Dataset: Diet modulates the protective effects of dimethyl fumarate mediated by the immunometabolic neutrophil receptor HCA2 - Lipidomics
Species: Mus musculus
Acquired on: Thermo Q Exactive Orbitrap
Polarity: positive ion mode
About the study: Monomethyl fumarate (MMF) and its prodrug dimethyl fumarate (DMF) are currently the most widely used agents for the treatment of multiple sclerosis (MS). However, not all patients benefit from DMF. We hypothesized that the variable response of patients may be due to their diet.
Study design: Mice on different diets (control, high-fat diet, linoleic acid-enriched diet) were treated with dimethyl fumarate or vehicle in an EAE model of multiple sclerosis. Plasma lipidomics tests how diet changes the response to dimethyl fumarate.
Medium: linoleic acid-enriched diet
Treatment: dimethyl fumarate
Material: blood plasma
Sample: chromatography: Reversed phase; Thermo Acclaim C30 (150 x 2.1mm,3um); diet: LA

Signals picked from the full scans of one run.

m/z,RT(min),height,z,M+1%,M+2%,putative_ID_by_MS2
1520.163,10.57,1.3e9,1,93,46,
2279.738,10.57,2.7e7,1,201,-,
1900.953,10.57,1.9e7,2,118,-,
782.566,10.63,6.4e7,1,53,-,C42H82NNaO8P+
1542.142,10.63,2.5e7,1,108,-,
2306.753,10.63,1.4e7,-,-,-,
1546.176,10.69,3.2e8,1,91,46,
1569.159,10.69,2.0e7,-,-,-,
2329.742,10.69,1.3e7,1,41,50,
1573.191,10.76,8.6e7,1,37,9,
684.203,10.76,2.3e7,1,65,39,
1570.178,10.81,3.1e8,1,100,-,
836.614,10.81,1.1e8,1,51,15,
810.538,10.81,2.8e7,-,-,-,
794.605,10.81,2.5e7,1,49,-,C46H84NO7P [M+H]+
1646.206,10.81,1.7e7,1,84,44,
810.499,10.81,1.3e7,-,-,-,
2405.779,10.81,1.3e7,1,80,60,
810.601,10.86,6.2e9,1,52,15,PC 38:4; C46H84NO8P [M+H]+
1620.194,10.86,6.4e8,1,101,55,
2025.486,10.86,1.7e7,1,71,-,
832.580,10.92,8.0e7,1,50,-,C46H84NO8P [M+Na]+
1642.174,10.92,3.3e7,1,117,70,
2452.774,10.92,2.5e7,1,83,43,
2453.269,10.92,1.5e7,-,-,-,
820.619,10.92,1.5e7,1,42,-,
2047.973,10.92,1.3e7,-,-,-,
770.607,10.97,1.3e7,1,51,-,
1596.193,11.03,3.1e8,1,99,62,
629.550,11.03,1.5e8,1,47,11,
906.607,11.03,5.7e7,1,53,-,
1546.178,11.03,5.5e7,1,89,47,
814.616,11.03,3.6e7,-,-,-,
1699.170,11.03,2.7e7,-,-,-,
889.581,11.03,1.7e7,1,72,-,
1701.182,11.03,1.5e7,-,-,-,
1675.171,11.08,6.3e7,1,106,59,
786.602,11.15,7.8e9,1,49,14,C44H85NO8P+
1572.195,11.15,1.2e9,1,98,50,
2357.788,11.15,2.1e7,1,182,-,
2358.286,11.15,2.0e7,2,198,-,
1599.651,11.15,1.7e7,-,-,-,
2380.268,11.26,2.1e7,2,191,-,
2379.767,11.26,1.6e7,-,-,-,
1554.147,11.30,5.6e7,1,95,47,
1594.176,11.30,4.5e7,1,121,-,
1594.675,11.30,1.3e7,1,75,-,
768.556,11.36,8.5e7,1,46,11,
798.599,11.36,4.7e7,1,49,-,C45H85NO8P+
627.534,11.36,3.0e7,1,44,-,
808.582,11.42,1.2e8,1,48,-,
809.651,11.42,5.1e7,1,51,13,C47H90N2O6P+
605.551,11.42,1.4e7,1,44,-,C39H73O4+
876.569,11.48,1.5e7,1,51,15,
824.614,11.54,1.7e7,1,54,-,C47H87NO8P+
718.575,11.54,1.4e7,1,47,-,C40H80NO7P [M+H]+
796.621,11.59,6.0e7,1,51,12,
1644.190,11.59,1.3e7,1,114,-,
858.597,11.65,5.5e7,1,56,17,
744.554,11.65,3.7e7,1,51,12,
1622.208,11.65,3.4e7,1,92,-,
770.606,11.65,3.2e7,1,42,-,
862.631,11.65,2.9e7,1,57,17,PC 42:6; C50H88NO8P [M+H]+
822.636,11.65,2.8e7,1,49,-,PC O-40:5; C48H88NO7P [M+H]+
744.590,11.65,2.1e7,1,46,-,
603.535,11.65,1.7e7,1,39,-,
836.615,11.70,1.6e9,1,54,17,
774.601,11.70,1.9e8,1,48,12,
1648.223,11.70,1.4e8,1,99,55,
1672.221,11.70,5.4e7,1,92,55,
1598.209,11.70,3.3e7,1,101,51,
820.621,11.70,2.0e7,1,56,-,
1670.207,11.70,2.0e7,1,117,-,
812.537,11.70,1.8e7,1,50,12,
812.555,11.70,1.3e7,1,60,17,
812.617,11.76,2.6e9,1,51,14,C46H86NO8P [M+H]+
1624.225,11.76,1.4e8,1,95,54,
1586.210,11.76,1.7e7,1,94,42,
1646.206,11.82,3.1e7,1,106,-,
776.559,11.82,1.5e7,1,54,17,C45H79NO7P+
794.607,11.87,1.6e7,1,54,-,C46H84NO7P [M+H]+
720.591,11.93,6.7e7,1,46,11,
746.607,11.97,2.0e8,1,48,12,
824.616,12.03,4.8e7,1,52,-,C47H86NO8P [M+H]+
902.586,12.03,1.7e7,1,51,14,
768.589,12.08,1.9e7,1,48,-,
772.622,12.23,1.8e7,1,49,-,C44H87NO7P+
822.637,12.27,1.2e7,1,53,-,C48H88NO7P [M+H]+
822.598,12.32,1.9e7,1,50,-,C45H86NNaO8P+
860.613,12.32,1.9e7,1,49,-,
818.603,12.32,1.4e7,1,49,-,
838.630,12.37,1.7e8,1,55,17,
800.617,12.37,1.5e8,1,50,14,
796.623,12.37,1.1e8,1,49,13,
812.617,12.44,2.6e9,1,51,15,C46H87NO8P+
1624.225,12.44,1.9e8,1,99,54,
1482.903,12.44,6.9e7,1,83,38,
1499.930,12.44,3.4e7,1,92,43,
752.559,12.44,1.7e7,1,56,13,
1612.226,12.44,1.3e7,1,109,66,
